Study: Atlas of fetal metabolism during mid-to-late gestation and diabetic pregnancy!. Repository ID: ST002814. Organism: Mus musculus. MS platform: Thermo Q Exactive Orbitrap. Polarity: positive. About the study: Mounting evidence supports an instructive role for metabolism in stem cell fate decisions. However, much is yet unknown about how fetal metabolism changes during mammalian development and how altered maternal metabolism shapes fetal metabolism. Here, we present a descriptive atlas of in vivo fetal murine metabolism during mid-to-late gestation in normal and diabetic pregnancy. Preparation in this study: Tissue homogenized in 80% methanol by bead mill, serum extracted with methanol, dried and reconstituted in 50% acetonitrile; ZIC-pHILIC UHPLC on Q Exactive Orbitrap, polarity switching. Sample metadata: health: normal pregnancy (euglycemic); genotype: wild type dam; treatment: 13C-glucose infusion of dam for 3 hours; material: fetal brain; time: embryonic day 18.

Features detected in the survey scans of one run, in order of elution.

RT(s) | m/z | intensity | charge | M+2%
99 | 149.0228 | 2.0e5 | - | -
99 | 205.1427 | 1.8e5 | - | -
99 | 306.2987 | 1.5e5 | - | -
99 | 118.0649 | 1.5e5 | - | -
99 | 729.5881 | 1.4e5 | - | -
99 | 222.1694 | 1.4e5 | - | -
99 | 270.2782 | 1.1e5 | - | -
102 | 302.2444 | 2.1e5 | - | -
102 | 579.5432 | 1.7e5 | - | -
102 | 207.1584 | 1.6e5 | - | -
102 | 71.0851 | 1.5e5 | - | -
102 | 141.1364 | 1.5e5 | - | -
102 | 311.3045 | 1.3e5 | - | -
102 | 240.2311 | 1.3e5 | - | -
102 | 71.0843 | 1.3e5 | - | -
102 | 128.1067 | 1.3e5 | - | -
102 | 81.0692 | 8.9e4 | - | -
105 | 72.0439 | 2.1e5 | - | -
105 | 172.1690 | 1.9e5 | - | -
105 | 307.2365 | 1.8e5 | - | -
105 | 544.3375 | 1.4e5 | - | -
105 | 209.1530 | 1.4e5 | - | -
105 | 225.1479 | 1.1e5 | - | -
105 | 149.1319 | 8.9e4 | - | -
108 | 272.2575 | 2.1e5 | - | -
108 | 198.1483 | 1.8e5 | - | -
108 | 242.1741 | 1.6e5 | - | -
108 | 370.2939 | 1.5e5 | - | -
108 | 262.2002 | 1.5e5 | - | -
108 | 183.1011 | 1.4e5 | - | -
108 | 208.1900 | 1.2e5 | - | -
111 | 300.2887 | 2.1e5 | - | -
111 | 244.2265 | 2.0e5 | - | -
111 | 155.1061 | 2.0e5 | - | -
111 | 266.2049 | 1.7e5 | - | -
111 | 224.1638 | 1.4e5 | - | -
111 | 344.2783 | 9.7e4 | - | -
114 | 228.1587 | 2.1e5 | - | -
114 | 221.1640 | 2.1e5 | - | -
114 | 292.2107 | 1.5e5 | - | -
114 | 305.2632 | 1.1e5 | - | -
117 | 186.1119 | 1.6e5 | - | -
117 | 400.2427 | 1.6e5 | - | -
117 | 221.1691 | 1.5e5 | - | -
117 | 219.1122 | 1.1e5 | - | -
117 | 328.3394 | 8.0e4 | - | -
120 | 203.1381 | 2.1e5 | - | -
120 | 220.1534 | 1.3e5 | - | -
120 | 218.1378 | 1.2e5 | - | -
120 | 139.1112 | 1.1e5 | - | -
120 | 223.1533 | 1.1e5 | - | -
120 | 117.0908 | 1.1e5 | - | -
120 | 228.1225 | 9.7e4 | - | -
120 | 134.1171 | 9.1e4 | - | -
120 | 213.1588 | 8.4e4 | - | -
120 | 296.2939 | 7.9e4 | - | -
123 | 101.0710 | 5.7e4 | - | -
126 | 125.0707 | 1.1e5 | - | -
126 | 383.3252 | 9.9e4 | - | -
126 | 590.3583 | 8.9e4 | - | -
126 | 253.0830 | 4.4e4 | - | -
129 | 197.0928 | 1.1e5 | - | -
129 | 136.0211 | 7.5e4 | - | -
129 | 518.3196 | 7.1e4 | - | -
129 | 376.3406 | 5.4e4 | - | -
129 | 172.1520 | 3.8e4 | - | -
129 | 304.2106 | 3.7e4 | - | -
133 | 462.2961 | 1.9e5 | - | -
133 | 151.0960 | 1.7e5 | - | -
133 | 194.1169 | 1.3e5 | - | -
133 | 168.1224 | 1.2e5 | - | -
133 | 156.1014 | 6.6e4 | - | -
133 | 420.3173 | 4.5e4 | - | -
133 | 144.1015 | 4.3e4 | - | -
133 | 173.1166 | 4.0e4 | - | -
133 | 223.1167 | 3.7e4 | - | -
136 | 173.1280 | 1.2e5 | - | -
136 | 100.0758 | 8.1e4 | - | -
136 | 190.0492 | 7.6e4 | - | -
136 | 162.1119 | 6.0e4 | - | -
136 | 127.0863 | 4.9e4 | - | -
136 | 391.2827 | 4.1e4 | - | -
136 | 180.0648 | 3.6e4 | - | -
136 | 282.1094 | 3.4e4 | - | -
139 | 257.1484 | 6.4e4 | - | -
139 | 207.1234 | 4.5e4 | - | -
139 | 146.0717 | 4.4e4 | - | -
142 | 86.0604 | 1.0e5 | - | -
142 | 212.1051 | 6.9e4 | - | -
142 | 132.1016 | 5.7e4 | - | -
142 | 344.1805 | 2.4e4 | - | -
145 | 282.3266 | 1.6e5 | - | -
145 | 192.1861 | 1.4e5 | - | -
145 | 234.1328 | 1.2e5 | - | -
145 | 154.9897 | 7.2e4 | - | -
145 | 161.0916 | 5.8e4 | - | -
145 | 509.1827 | 5.6e4 | - | -
145 | 329.0037 | 4.0e4 | - | -
145 | 225.1591 | 2.6e4 | - | -
145 | 213.1228 | 2.1e4 | - | -
148 | 127.0500 | 6.2e4 | - | -
148 | 243.0967 | 5.4e4 | - | -
148 | 233.1489 | 3.9e4 | - | -
148 | 380.0855 | 3.9e4 | - | -
148 | 212.0780 | 2.8e4 | - | -
148 | 155.0810 | 2.8e4 | - | -
148 | 401.2462 | 2.7e4 | - | -
152 | 146.9799 | 1.5e5 | - | -
152 | 160.0963 | 1.4e5 | - | -
152 | 404.3256 | 5.8e4 | - | -
152 | 176.0370 | 4.4e4 | - | -
152 | 102.0913 | 3.1e4 | - | -
152 | 123.0915 | 2.9e4 | - | -
152 | 169.0966 | 2.7e4 | - | -
152 | 280.1616 | 1.6e4 | - | -
155 | 150.0579 | 8.7e4 | - | -
155 | 262.0232 | 5.7e4 | - | -
155 | 282.2147 | 4.8e4 | - | -
155 | 282.3442 | 4.1e4 | - | -
155 | 124.0522 | 3.4e4 | - | -
155 | 196.0160 | 2.1e4 | - | -
155 | 281.1488 | 1.8e4 | - | -
158 | 154.0493 | 5.8e4 | - | -
158 | 170.0920 | 3.6e4 | - | -
158 | 177.0654 | 2.6e4 | - | -
158 | 123.0486 | 2.5e4 | - | -
158 | 265.0786 | 2.2e4 | - | -
158 | 244.1172 | 2.1e4 | - | -
161 | 212.0601 | 6.0e4 | - | -
161 | 256.0580 | 5.0e4 | - | -
161 | 102.0551 | 3.9e4 | - | -
161 | 279.1331 | 1.9e4 | - | -
164 | 144.0651 | 1.6e5 | 1 | -
164 | 476.1657 | 5.5e4 | - | -
164 | 271.0736 | 5.4e4 | - | -
164 | 147.0760 | 5.3e4 | - | -
164 | 209.0682 | 5.0e4 | - | -
164 | 291.1905 | 2.1e4 | - | -
164 | 201.1116 | 1.9e4 | - | -
168 | 212.0861 | 1.0e5 | - | -
168 | 266.1377 | 8.3e4 | - | -
168 | 216.0659 | 3.2e4 | - | -
168 | 123.0198 | 2.3e4 | - | -
168 | 167.0731 | 2.2e4 | - | -
168 | 434.3349 | 1.7e4 | - | -
171 | 193.0941 | 1.2e5 | - | -
171 | 219.1332 | 8.8e4 | - | -
171 | 148.1327 | 6.6e4 | - | -
171 | 146.1647 | 4.1e4 | - | -
171 | 115.0502 | 3.7e4 | - | -
171 | 203.1830 | 3.2e4 | - | -
171 | 282.2205 | 3.0e4 | - | -
171 | 128.9533 | 2.9e4 | - | -
171 | 251.0536 | 2.4e4 | - | -
171 | 252.0478 | 2.2e4 | - | -
171 | 159.0136 | 2.1e4 | - | -
174 | 189.1229 | 7.1e4 | - | -
174 | 259.1643 | 4.0e4 | - | -
174 | 304.2988 | 3.7e4 | - | -
174 | 509.2779 | 2.8e4 | - | -
174 | 170.0807 | 2.1e4 | - | -
174 | 405.1980 | 1.6e4 | - | -
177 | 150.0545 | 3.7e4 | - | -
177 | 260.1596 | 3.4e4 | - | -
177 | 109.0318 | 2.6e4 | - | -
177 | 269.1599 | 2.0e4 | - | -
177 | 118.1226 | 1.6e4 | - | -
180 | 309.3251 | 1.7e5 | 1 | -
180 | 462.1500 | 5.9e4 | - | -
180 | 154.0605 | 5.7e4 | - | -
180 | 240.1012 | 4.2e4 | - | -
180 | 254.1013 | 3.9e4 | - | -
180 | 308.0839 | 3.0e4 | - | -
180 | 145.0967 | 1.9e4 | - | -
180 | 451.1628 | 1.5e4 | - | -
183 | 286.1022 | 1.6e5 | 1 | -
183 | 206.0806 | 1.6e5 | - | -
183 | 169.0603 | 8.8e4 | - | -
183 | 224.0909 | 7.6e4 | - | -
183 | 168.1014 | 5.3e4 | - | -
183 | 113.0709 | 3.6e4 | - | -
183 | 223.1071 | 3.3e4 | - | -
183 | 229.0813 | 2.7e4 | - | -
183 | 305.0847 | 2.6e4 | - | -
183 | 219.0179 | 2.5e4 | - | -
183 | 178.0528 | 2.3e4 | - | -
183 | 133.0790 | 2.3e4 | - | -
183 | 117.0546 | 1.8e4 | - | -
187 | 297.1435 | 2.5e4 | - | -
187 | 310.2362 | 1.9e4 | - | -
187 | 317.1529 | 1.4e4 | - | -
190 | 312.1290 | 1.2e5 | 1 | -
190 | 220.1611 | 5.2e4 | - | -
190 | 377.1441 | 3.7e4 | - | -
190 | 164.0371 | 3.0e4 | - | -
190 | 323.0942 | 2.2e4 | - | -
190 | 316.1492 | 2.0e4 | - | -
190 | 180.0869 | 1.8e4 | - | -
190 | 257.1679 | 1.8e4 | - | -
190 | 261.1436 | 1.7e4 | - | -
193 | 220.2051 | 8.8e4 | - | -
193 | 220.0712 | 4.9e4 | - | -
193 | 236.1120 | 1.6e4 | - | -
193 | 159.0760 | 1.5e4 | - | -
193 | 273.1434 | 1.3e4 | - | -
196 | 220.0281 | 7.4e4 | - | -
196 | 264.0809 | 4.8e4 | - | -
196 | 212.0103 | 3.1e4 | - | -
196 | 220.0991 | 3.1e4 | - | -
196 | 261.0277 | 2.9e4 | - | -
196 | 173.0804 | 2.1e4 | - | -
196 | 339.6198 | 1.8e4 | - | -
196 | 232.1416 | 1.7e4 | - | -
196 | 220.1814 | 1.4e4 | - | -
196 | 238.1793 | 1.4e4 | - | -
196 | 241.0924 | 1.3e4 | - | -
196 | 130.0496 | 1.3e4 | - | -
199 | 453.1859 | 2.1e5 | 1 | -
199 | 258.0729 | 1.7e5 | 1 | 7
199 | 220.1060 | 1.3e5 | 1 | -
199 | 220.1272 | 9.6e4 | - | -
199 | 220.0941 | 5.4e4 | - | -
199 | 113.0346 | 3.9e4 | - | -
199 | 212.0729 | 3.6e4 | - | -
199 | 165.0858 | 3.5e4 | - | -
199 | 98.0232 | 3.1e4 | - | -
199 | 346.0722 | 2.0e4 | - | -
199 | 218.0844 | 1.8e4 | - | -
199 | 475.1683 | 1.7e4 | - | -
199 | 153.0575 | 1.5e4 | - | -
199 | 136.0754 | 1.4e4 | - | -
199 | 242.0864 | 1.4e4 | - | -
202 | 461.2088 | 2.1e5 | 1 | -
202 | 134.0267 | 1.5e5 | - | -
202 | 281.2941 | 1.2e5 | - | -
202 | 220.1543 | 1.1e5 | - | -
202 | 221.1150 | 7.7e4 | - | -
202 | 276.1948 | 4.4e4 | - | -
202 | 217.1791 | 2.2e4 | - | -
202 | 480.2298 | 1.7e4 | - | -
202 | 434.0371 | 1.5e4 | - | -
205 | 220.0317 | 9.3e4 | - | -
205 | 324.0902 | 6.0e4 | - | -
205 | 150.1121 | 4.8e4 | - | -
205 | 257.1120 | 4.5e4 | - | -
205 | 217.0816 | 4.4e4 | - | -
205 | 220.1350 | 3.5e4 | - | -
205 | 332.1842 | 2.2e4 | - | -
205 | 265.1749 | 1.5e4 | - | -
209 | 245.1174 | 2.4e4 | - | -
209 | 227.1017 | 2.2e4 | - | -
209 | 193.0013 | 1.9e4 | - | -
209 | 164.0913 | 1.6e4 | - | -
209 | 221.0583 | 1.4e4 | - | -
209 | 243.1366 | 1.3e4 | - | -
212 | 220.1085 | 1.6e5 | - | -
212 | 184.0963 | 1.3e5 | - | -
212 | 246.1135 | 1.0e5 | - | -
212 | 383.2160 | 6.1e4 | 1 | -
212 | 212.1303 | 5.1e4 | - | -
212 | 220.1316 | 4.3e4 | - | -
212 | 269.0999 | 2.1e4 | - | -
212 | 268.0969 | 1.7e4 | - | -
212 | 251.0767 | 1.4e4 | - | -
212 | 262.1428 | 1.4e4 | - | -
212 | 172.0600 | 1.3e4 | - | -
212 | 427.1534 | 1.3e4 | - | -
215 | 220.0826 | 1.0e5 | - | -
215 | 182.0556 | 8.2e4 | - | -
215 | 245.0945 | 8.0e4 | 1 | -
215 | 90.0553 | 7.7e4 | - | -
215 | 242.1120 | 6.9e4 | - | -
215 | 479.1902 | 6.4e4 | 1 | -
215 | 390.2218 | 5.5e4 | - | -
215 | 342.2008 | 4.4e4 | - | -
215 | 234.9816 | 3.6e4 | - | -
215 | 189.1130 | 3.3e4 | - | -
215 | 311.1258 | 2.5e4 | - | -
215 | 135.0753 | 2.5e4 | - | -
215 | 231.1426 | 2.3e4 | - | -
215 | 346.1596 | 2.0e4 | - | -
215 | 278.1158 | 1.5e4 | - | -
218 | 200.0913 | 7.8e4 | - | -
218 | 182.0476 | 7.8e4 | - | -
218 | 211.9958 | 7.4e4 | - | -
218 | 195.0961 | 2.9e4 | - | -
218 | 223.1245 | 2.4e4 | - | -
218 | 255.1439 | 2.0e4 | - | -
218 | 151.0862 | 1.8e4 | - | -
218 | 227.9696 | 1.5e4 | - | -
218 | 200.1641 | 1.2e4 | - | -
218 | 469.1944 | 1.2e4 | - | -
221 | 114.0549 | 1.6e5 | - | -
221 | 146.0808 | 1.3e5 | 1 | 11
221 | 192.0860 | 9.4e4 | 1 | -
221 | 190.0139 | 8.7e4 | - | -
221 | 276.1795 | 7.8e4 | - | -
221 | 185.0587 | 6.8e4 | - | -
221 | 220.0780 | 6.5e4 | - | -
221 | 126.0217 | 4.5e4 | - | -
221 | 213.0516 | 4.4e4 | - | -
221 | 139.0420 | 4.0e4 | - | -
221 | 258.1692 | 3.7e4 | - | -
221 | 126.0660 | 3.4e4 | - | -
221 | 246.1441 | 3.2e4 | - | -
221 | 355.1710 | 2.4e4 | - | -
221 | 271.0914 | 1.9e4 | - | -
221 | 137.0585 | 1.9e4 | - | -
221 | 156.0650 | 1.7e4 | - | -
225 | 171.0759 | 1.4e5 | - | -
225 | 215.1385 | 1.2e5 | - | -
225 | 220.1518 | 8.2e4 | - | -
225 | 212.0138 | 7.7e4 | - | -
225 | 401.1008 | 6.8e4 | - | -
225 | 228.2678 | 5.3e4 | - | -
225 | 205.1179 | 3.0e4 | - | -
225 | 176.0700 | 2.1e4 | - | -
225 | 401.0017 | 1.5e4 | - | -
225 | 379.0200 | 1.4e4 | - | -
225 | 240.0835 | 1.2e4 | - | -
225 | 264.1585 | 1.2e4 | - | -
225 | 104.0427 | 1.1e4 | - | -
228 | 333.1755 | 1.2e5 | - | -
228 | 220.1441 | 8.1e4 | 1 | -
228 | 114.0339 | 5.7e4 | - | -
228 | 302.3042 | 4.1e4 | - | -
228 | 186.0755 | 3.7e4 | - | -
228 | 235.1169 | 2.7e4 | - | -
228 | 124.0391 | 1.6e4 | - | -
231 | 219.1413 | 2.1e5 | - | -
231 | 325.1526 | 1.4e5 | 1 | -
231 | 115.0865 | 7.1e4 | - | -
231 | 146.1172 | 5.0e4 | - | -
231 | 114.0616 | 4.7e4 | - | -
231 | 136.0479 | 4.6e4 | - | -
231 | 152.0372 | 4.3e4 | - | -
231 | 212.0525 | 3.7e4 | - | -
231 | 212.1378 | 3.7e4 | - | -
231 | 174.0755 | 3.4e4 | - | -
231 | 300.2885 | 2.4e4 | - | -
231 | 171.1373 | 2.4e4 | - | -
231 | 279.1306 | 2.3e4 | - | -
231 | 283.1390 | 2.3e4 | - | -
231 | 114.0499 | 2.1e4 | - | -
231 | 318.1897 | 1.6e4 | - | -
231 | 113.0597 | 1.5e4 | - | -
231 | 114.0592 | 1.3e4 | - | -
234 | 385.1954 | 1.3e5 | 1 | -
234 | 413.1223 | 7.7e4 | 1 | -
234 | 115.0632 | 7.4e4 | - | -
234 | 227.1241 | 6.2e4 | - | -
234 | 423.0825 | 5.4e4 | - | -
234 | 103.0541 | 5.4e4 | - | -
234 | 149.0804 | 5.2e4 | - | -
234 | 212.1080 | 4.4e4 | - | -
234 | 262.1921 | 2.2e4 | - | -
234 | 196.0798 | 2.0e4 | - | -
234 | 410.1727 | 2.0e4 | - | -
234 | 278.1860 | 1.6e4 | - | -
234 | 277.1829 | 1.4e4 | - | -
237 | 228.2314 | 1.6e5 | 1 | -
237 | 404.2165 | 1.2e5 | 1 | -
237 | 212.1283 | 9.4e4 | - | -
237 | 149.0593 | 8.1e4 | - | -
237 | 355.0919 | 7.3e4 | - | -
237 | 215.0936 | 6.7e4 | - | -
237 | 333.1100 | 6.4e4 | - | -
237 | 212.0579 | 6.2e4 | - | -
237 | 118.0651 | 6.2e4 | - | -
237 | 159.1123 | 6.1e4 | - | -
237 | 190.0857 | 5.4e4 | - | -
237 | 336.1908 | 5.0e4 | - | -
237 | 114.0704 | 4.3e4 | - | -
237 | 253.0922 | 4.2e4 | - | -
237 | 114.0523 | 4.1e4 | - | -
237 | 326.1447 | 3.9e4 | - | -
237 | 352.1223 | 3.6e4 | - | -
237 | 252.0890 | 3.4e4 | - | -
237 | 300.1195 | 3.2e4 | - | -
237 | 114.0630 | 3.0e4 | - | -
237 | 91.0539 | 2.9e4 | - | -
237 | 120.0952 | 2.7e4 | - | -
237 | 180.0321 | 2.6e4 | - | -
237 | 383.1796 | 2.6e4 | - | -
237 | 77.0383 | 2.5e4 | - | -
237 | 120.0755 | 2.2e4 | - | -
237 | 167.0689 | 2.2e4 | - | -
237 | 152.0563 | 2.1e4 | - | -
237 | 294.1535 | 2.0e4 | - | -
237 | 374.1042 | 2.0e4 | - | -
237 | 198.1229 | 1.8e4 | - | -
237 | 447.3562 | 1.7e4 | - | -
237 | 415.2097 | 1.5e4 | - | -
237 | 231.1696 | 1.2e4 | - | -
237 | 174.1271 | 1.1e4 | - | -
240 | 166.0783 | 2.0e5 | - | -
240 | 166.0794 | 2.0e5 | - | -
240 | 166.0930 | 1.9e5 | - | -
240 | 166.0298 | 1.9e5 | - | -
240 | 166.0610 | 1.7e5 | - | -
